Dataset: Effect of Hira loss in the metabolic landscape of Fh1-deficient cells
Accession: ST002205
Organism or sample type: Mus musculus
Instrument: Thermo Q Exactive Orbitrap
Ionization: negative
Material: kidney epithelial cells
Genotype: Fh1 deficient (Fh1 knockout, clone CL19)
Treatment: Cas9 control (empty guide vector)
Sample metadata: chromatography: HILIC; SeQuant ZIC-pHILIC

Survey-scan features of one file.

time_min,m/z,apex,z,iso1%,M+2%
3.81,224.763,9.0e4,-,-,-
3.85,444.200,5.5e5,1,23,-
3.85,247.094,9.0e4,-,-,-
3.85,236.954,8.5e4,-,-,-
3.87,213.013,4.0e5,-,-,-
3.87,106.041,1.3e5,-,-,-
3.87,125.900,1.3e5,-,-,-
3.87,219.165,8.4e4,-,-,-
3.89,191.031,1.6e5,-,-,-
3.90,449.179,1.2e5,-,-,-
3.90,185.093,1.0e5,-,-,-
3.92,129.033,6.2e5,-,-,-
3.92,280.079,4.3e5,-,-,-
3.92,236.060,1.2e5,-,-,-
3.92,132.868,7.6e4,-,-,-
3.92,301.042,7.0e4,-,-,-
3.94,128.043,3.3e5,-,-,-
3.94,141.092,1.7e5,-,-,-
3.94,96.009,1.5e5,-,-,-
3.94,325.157,1.5e5,-,-,-
3.94,128.050,1.3e5,-,-,-
3.94,128.024,1.3e5,-,-,-
3.94,282.253,1.0e5,-,-,-
3.96,128.072,2.9e5,-,-,-
3.96,127.997,2.8e5,-,-,-
3.96,131.085,1.9e5,-,-,-
3.96,430.085,1.3e5,-,-,-
3.96,247.138,1.1e5,-,-,-
3.98,150.017,4.7e5,-,-,-
3.98,227.961,3.3e5,-,-,-
3.98,379.979,3.1e5,-,-,-
3.98,194.119,1.6e5,-,-,-
3.98,231.088,1.3e5,-,-,-
3.98,641.174,1.3e5,-,-,-
3.98,357.098,1.2e5,-,-,-
3.98,196.098,1.1e5,-,-,-
4.00,129.033,8.5e5,1,6,-
4.00,265.149,5.5e5,-,-,-
4.00,303.001,3.3e5,1,23,-
4.00,490.149,3.2e5,-,-,-
